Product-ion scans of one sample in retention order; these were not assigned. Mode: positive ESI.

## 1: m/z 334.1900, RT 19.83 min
97.1238:20 109.1106:16 125.1190:9 141.1765:10 157.1417:18 167.0779:17 169.1676:17 171.1664:19 215.1458:33 257.1707:9 274.1527:17 299.2334:19 316.1896:72 317.2259:100

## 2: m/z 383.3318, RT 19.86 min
123.0899:8 137.1607:8 157.1070:9 163.1525:8 239.2512:7 247.2321:9 253.1694:19 295.1709:16 309.2414:7 323.1773:19 325.1785:6 337.2992:7 347.2256:7 365.2672:100

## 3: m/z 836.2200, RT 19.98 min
280.3409:3 283.2946:5 357.0912:3 729.1320:4 776.4935:4 778.2894:4 779.2845:4 801.6526:4 802.5269:3 805.4962:3 818.0446:10 819.0239:100 819.7043:7 828.0645:4

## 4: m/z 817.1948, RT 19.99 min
221.1169:4 534.8986:4 563.1915:5 609.1594:4 623.0895:18 687.4617:5 697.1500:31 711.1552:100 727.1578:70 757.5324:6 785.1895:42 799.2952:42 800.7255:7 801.3892:7

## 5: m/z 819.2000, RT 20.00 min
625.1027:15 689.5309:6 698.4854:7 699.2466:25 711.1493:8 713.0053:100 727.1757:8 728.1733:10 729.1376:85 786.5839:7 787.2719:42 800.7278:10 801.3885:47 802.8680:23

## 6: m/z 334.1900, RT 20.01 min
97.0648:61 99.0441:55 101.0596:45 109.0655:20 113.0598:41 115.0757:39 123.0806:22 131.0708:22 157.0869:26 164.9413:14 169.0869:35 215.1280:100 299.1111:14 316.1929:13

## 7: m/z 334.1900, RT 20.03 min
99.1336:13 101.0453:30 113.1286:21 115.0591:24 123.0447:15 149.0833:21 157.1258:22 167.1710:14 171.1651:23 215.1943:35 274.1935:18 299.3192:19 316.1530:69 317.1261:100

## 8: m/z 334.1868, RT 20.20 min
97.1114:31 99.1227:11 109.1425:11 113.1514:12 149.1581:17 157.1104:12 167.1745:16 169.1668:15 171.1276:23 215.1590:27 274.1571:15 299.0935:19 316.2157:55 317.1762:100

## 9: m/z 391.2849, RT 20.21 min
113.0630:45 148.9924:100 150.0003:53 166.9976:23 168.0640:10 261.0740:12 262.1308:16 279.1682:40 280.1809:98 357.1871:14 373.2581:10 374.2849:42 375.1761:43 391.2892:98

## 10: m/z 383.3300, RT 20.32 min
137.0732:8 157.0825:8 163.2091:7 225.1664:7 239.1252:11 247.1880:11 251.1177:7 253.1468:15 295.1485:16 323.1658:28 325.1649:10 337.3406:10 347.2772:9 365.2741:100

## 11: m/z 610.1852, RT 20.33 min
147.0663:4 149.0456:17 221.0855:33 239.0960:11 267.0005:10 281.0524:20 285.0108:24 299.0631:16 344.9782:4 355.0716:100 356.0722:13 400.9866:15 415.0385:11 418.9973:5

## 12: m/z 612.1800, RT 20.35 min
149.0456:21 221.0855:33 223.0819:13 239.0960:12 281.0523:16 283.0497:13 285.0108:20 287.0082:16 299.0630:13 355.0718:63 356.0726:41 357.0695:100 402.9846:18 417.0369:14

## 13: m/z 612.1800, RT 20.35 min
221.1216:7 281.0820:6 282.0653:4 283.0775:5 355.2361:100 356.2209:91 357.0205:100 371.0827:5 372.0963:5 373.0655:6 578.0692:4 579.1066:11 594.0587:4 595.1131:6

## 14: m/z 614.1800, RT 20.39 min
149.0453:17 221.0851:26 222.0851:12 223.0816:27 283.0490:17 287.0076:23 301.0599:16 355.0712:23 356.0720:36 357.0690:100 358.0692:52 359.0670:55 402.9839:13 404.9820:12

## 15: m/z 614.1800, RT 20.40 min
221.0849:3 223.1144:3 283.1284:5 355.0983:24 356.1257:34 357.1184:100 358.0846:54 359.0696:58 373.1032:6 375.1717:4 580.1777:3 581.1443:11 596.2559:3 597.2242:7

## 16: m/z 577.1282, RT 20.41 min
147.0661:16 149.0455:80 167.0560:10 221.0851:100 239.0958:39 266.9977:14 281.0518:54 285.0103:30 299.0627:41 344.9777:21 355.0713:59 400.9865:57 415.0364:26 418.9941:22

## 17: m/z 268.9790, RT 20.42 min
109.1015:1 181.0851:1 209.1154:1 209.1546:1 224.9336:1 251.1981:1 252.9666:1 268.9795:100

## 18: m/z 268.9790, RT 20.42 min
137.1639:7 153.0456:6 169.0708:9 191.0704:7 195.1876:10 205.2364:5 209.1076:27 211.2300:6 227.1572:9 233.2584:19 250.2291:7 251.1429:100 251.8412:6 268.9827:69

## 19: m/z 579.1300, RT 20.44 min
221.0681:100 222.0296:41 223.0498:55 283.1141:48 355.0426:63 356.0860:55 357.0989:82 415.1212:39 417.1126:74 491.1899:56 521.3131:29 534.5060:26 560.4100:24 561.3726:60

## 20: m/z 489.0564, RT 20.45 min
147.0658:3 149.0454:23 167.0555:3 226.9715:2 257.7303:2 259.2898:2 335.1162:3 400.9860:100 418.9969:43

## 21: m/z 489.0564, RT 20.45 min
317.1671:3 327.2957:3 377.1756:3 400.9957:100 418.9252:7 429.3448:3 453.4383:2 470.7593:3 471.4679:8 472.2907:4 480.7522:3

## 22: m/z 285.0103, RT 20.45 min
96.8706:93 107.9126:69 108.0956:91 124.1671:90 185.2090:82 198.9521:100 223.9450:79 224.1147:82 225.9817:84

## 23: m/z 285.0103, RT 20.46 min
113.1153:12 125.1638:14 135.0583:6 169.1521:6 197.2064:8 211.2088:10 223.2148:6 225.1707:23 227.0244:11 243.2330:27 266.1829:15 267.1396:95 267.9148:12 269.0462:100

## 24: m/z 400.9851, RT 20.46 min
199.0612:20 200.1190:9 283.2964:11 299.1437:50 300.2005:100 301.1984:21 311.3130:48 312.2560:16 341.2102:10 355.3438:5 365.2587:6 382.3447:17 383.3267:35 386.0418:27

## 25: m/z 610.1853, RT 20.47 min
147.0662:3 149.0454:15 221.0853:30 239.0958:10 267.0001:9 281.0520:18 285.0106:23 299.0628:15 344.9777:4 355.0713:100 400.9863:14 415.0382:11 418.9969:5 489.0573:2

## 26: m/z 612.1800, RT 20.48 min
149.0454:25 221.0852:38 223.0815:13 239.0956:15 281.0518:18 283.0494:13 285.0105:24 287.0076:15 299.0627:15 355.0713:69 356.0719:51 357.0690:100 402.9840:15 417.0368:11

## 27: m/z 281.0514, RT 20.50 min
123.1245:5 153.0804:5 169.0953:4 193.0117:10 197.2063:3 203.1672:4 207.2208:5 219.2318:4 221.0056:19 223.1165:13 235.0794:12 237.0518:4 245.2054:12 263.1891:100

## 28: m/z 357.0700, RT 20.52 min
257.1180:3 267.0078:28 267.9633:16 269.0793:100 270.0926:3 271.0137:9 285.0536:9 286.1592:8 287.0379:30 296.7788:5 311.3251:4 321.3792:4 339.2644:11 341.0198:13

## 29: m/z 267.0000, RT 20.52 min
123.0415:1 123.0808:1 169.0863:2 179.1053:1 207.1003:1 209.0792:1 209.1180:1 249.1492:1 250.9693:1 267.0001:100

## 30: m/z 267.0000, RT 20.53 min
123.0575:26 153.0952:7 169.0791:33 179.1816:16 203.2428:11 205.2639:7 207.0842:22 209.0342:40 221.1821:16 225.1743:11 231.2350:19 239.1482:10 248.1970:23 249.1333:100

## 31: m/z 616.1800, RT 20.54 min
149.0456:17 151.0420:20 221.0854:16 223.0816:34 287.0073:26 288.0068:22 289.0044:19 301.0586:18 357.0689:56 358.0689:55 359.0669:100 360.0672:39 361.0651:31 404.9785:25

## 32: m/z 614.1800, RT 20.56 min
149.0452:20 221.0851:21 222.0853:11 223.0814:25 283.0494:19 287.0081:21 301.0593:15 355.0706:21 356.0717:30 357.0690:100 358.0691:49 359.0667:60 402.9839:14 404.9806:14

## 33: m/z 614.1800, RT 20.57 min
221.0824:3 222.1880:3 223.1340:4 283.0908:6 355.1518:17 356.1167:25 357.1202:100 358.0963:39 359.0986:65 373.1121:6 375.2205:3 581.1948:11 596.5891:3 597.3488:11

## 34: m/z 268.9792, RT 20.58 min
95.0854:3 109.1012:5 123.0423:4 123.1172:5 135.1163:3 149.1326:3 150.1750:2 155.0685:3 181.0842:7 191.1077:3 209.1544:3 251.1261:3 251.2022:4 268.9794:100

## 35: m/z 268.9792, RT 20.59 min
109.1160:7 123.1035:13 127.0995:6 137.0737:5 164.9721:5 181.1666:11 207.1079:6 209.1196:17 211.1533:6 215.1874:5 223.1862:12 227.0452:9 233.1984:21 251.1552:100

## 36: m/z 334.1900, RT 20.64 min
97.0647:68 99.0443:71 101.0601:42 113.0600:48 115.0756:38 123.0811:27 131.0705:29 157.0862:22 165.1560:14 169.0864:39 215.1284:99 247.8080:15 278.2999:14 334.1937:100

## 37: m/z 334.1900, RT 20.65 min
99.0933:18 113.1541:14 115.0309:29 123.1538:13 149.0552:15 157.0597:18 171.1184:17 215.1716:29 257.1424:16 274.2245:16 276.2449:14 299.2783:16 316.1639:67 317.2449:100

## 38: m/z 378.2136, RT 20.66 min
99.1347:25 101.0951:18 113.0566:20 115.1559:27 123.1319:15 157.0542:30 195.2493:14 248.0806:25 316.2699:11 318.1095:39 343.1481:25 359.2877:12 360.3560:100 361.2268:84

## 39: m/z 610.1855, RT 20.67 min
147.0661:4 149.0455:15 221.0853:30 239.0958:10 267.0002:10 281.0522:19 285.0106:23 299.0628:16 344.9783:4 355.0714:100 400.9863:15 415.0384:11 418.9969:5 489.0577:3

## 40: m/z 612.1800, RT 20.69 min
149.0454:25 221.0853:39 223.0816:16 239.0957:13 255.2328:14 281.0522:20 283.2642:19 285.0106:22 287.0076:18 299.0628:13 355.0714:72 356.0721:46 357.0693:100 402.9843:19

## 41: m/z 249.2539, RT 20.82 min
118.0921:30 132.1155:100 189.1219:2 203.1909:4 207.1503:5 221.1564:2 231.1199:19

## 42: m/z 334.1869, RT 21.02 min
99.0750:19 101.0897:32 111.1449:15 113.1410:23 115.1371:17 149.0663:17 157.1008:20 169.2008:23 171.0653:30 215.1323:43 274.1857:19 299.1357:36 316.1631:82 317.1600:100

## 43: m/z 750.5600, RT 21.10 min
283.2458:29 311.3004:25 312.2745:17 620.2947:17 662.8544:19 663.4940:100 664.9960:16 689.6427:19 690.3829:36 692.4554:19 715.5829:18 731.7392:31 732.6379:81 733.5823:37

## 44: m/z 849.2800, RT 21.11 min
340.9871:25 355.0774:45 356.0947:28 371.0994:62 372.1351:43 429.1346:34 430.1468:36 445.1375:77 446.1431:100 519.1646:40 520.1536:44 594.2081:25 831.6841:55 832.7678:25

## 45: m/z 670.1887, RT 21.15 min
149.0455:30 207.0332:7 221.0854:42 225.0439:28 239.0958:14 281.0521:17 285.0107:21 299.0628:14 341.0193:100 355.0715:66 359.0298:88 400.9864:17 429.0904:37 475.0053:7

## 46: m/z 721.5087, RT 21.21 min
283.1887:30 284.3248:24 563.3856:28 574.5938:34 575.4363:25 591.4948:70 603.2328:25 633.3790:36 661.4755:63 663.4428:45 675.4647:25 694.7066:31 703.7479:100 704.7585:56

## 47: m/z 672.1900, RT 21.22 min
149.0454:48 221.0853:61 225.0439:40 285.0106:24 341.0189:85 342.0201:46 343.0169:100 355.0714:56 356.0721:31 357.0689:66 359.0297:75 360.0303:38 361.0274:85 431.0887:52

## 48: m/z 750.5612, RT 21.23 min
283.2989:24 311.3302:23 620.4582:23 663.4706:40 665.3036:18 690.6696:48 692.3944:37 706.6307:24 714.5097:24 715.6415:35 731.8572:40 732.6769:100 733.6786:52 741.6473:19

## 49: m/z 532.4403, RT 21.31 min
345.3328:2 346.2542:3 413.3192:2 455.3181:3 469.3854:3 472.1212:5 473.2205:2 474.2222:3 496.2346:3 497.2730:13 514.4894:24 515.4519:100

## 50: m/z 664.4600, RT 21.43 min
439.2048:2 440.2077:3 495.2675:24 496.2708:57 551.3305:23 552.3336:100 607.3932:6 608.3964:61 664.4596:12

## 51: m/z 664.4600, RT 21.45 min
551.3337:4 552.3245:12 607.6525:24 608.4078:100 609.1512:2

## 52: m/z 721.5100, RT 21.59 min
99.0440:54 133.0870:47 137.0575:50 177.1116:44 184.0751:73 195.1001:52 255.2298:44 283.2624:100 284.2672:64 295.1561:45 464.3083:76 492.3436:54 661.5012:58 694.6042:81

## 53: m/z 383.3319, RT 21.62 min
123.1411:9 137.0554:8 157.0770:12 247.2741:9 253.1488:13 295.2436:17 309.1717:7 323.2030:23 325.2972:7 327.0874:77 337.2918:11 347.2397:9 365.2562:100 366.0976:7

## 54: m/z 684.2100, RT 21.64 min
149.0454:20 221.0852:45 225.0437:23 239.0957:16 281.0520:16 285.0105:11 295.1040:8 299.0628:13 341.0191:89 355.0714:91 359.0296:75 400.9861:14 429.0901:100 475.0049:9

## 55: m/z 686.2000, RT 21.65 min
149.0454:32 221.0851:53 341.0190:71 342.0194:40 343.0169:66 355.0713:67 356.0721:42 357.0691:72 359.0296:54 360.0302:34 361.0275:57 429.0900:51 430.0909:44 431.0885:100

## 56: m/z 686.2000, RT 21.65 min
221.1071:2 341.0495:8 342.0465:5 343.0404:8 355.1060:14 356.1222:9 357.0839:15 429.1206:51 430.1397:44 431.0848:100 447.2043:3

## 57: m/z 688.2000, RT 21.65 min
221.0853:45 342.0193:39 343.0169:94 344.0175:43 356.0721:46 357.0693:100 358.0695:45 359.0612:39 360.0303:38 361.0277:85 362.0280:38 431.0887:97 432.0891:61 433.0869:71

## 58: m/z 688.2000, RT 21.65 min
342.0297:5 343.0155:13 344.0994:5 345.0155:5 355.0528:6 356.1071:10 357.0778:21 358.0908:11 359.0509:9 429.1135:17 430.1424:33 431.1189:100 432.0871:69 433.0542:74

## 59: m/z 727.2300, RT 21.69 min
251.2134:28 309.0394:27 379.0919:28 381.2476:27 441.4849:25 453.3604:28 495.3578:24 597.3945:100 599.4911:24 639.5074:33 667.3065:46 695.3696:33 709.3985:74 710.4541:37

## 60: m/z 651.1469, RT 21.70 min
221.1324:93 295.1269:38 355.1231:79 429.1238:72 463.2843:25 489.0867:97 521.3203:49 537.3867:27 563.2295:52 591.4251:63 593.3510:48 608.6550:72 632.6792:51 633.5017:100

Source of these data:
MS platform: LTQ Velos ETD
Study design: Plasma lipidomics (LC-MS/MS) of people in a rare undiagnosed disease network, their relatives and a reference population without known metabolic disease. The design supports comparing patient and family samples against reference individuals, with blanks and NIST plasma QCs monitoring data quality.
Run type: blank
Method: LC-MS/MS lipidomics positive mode
Dataset: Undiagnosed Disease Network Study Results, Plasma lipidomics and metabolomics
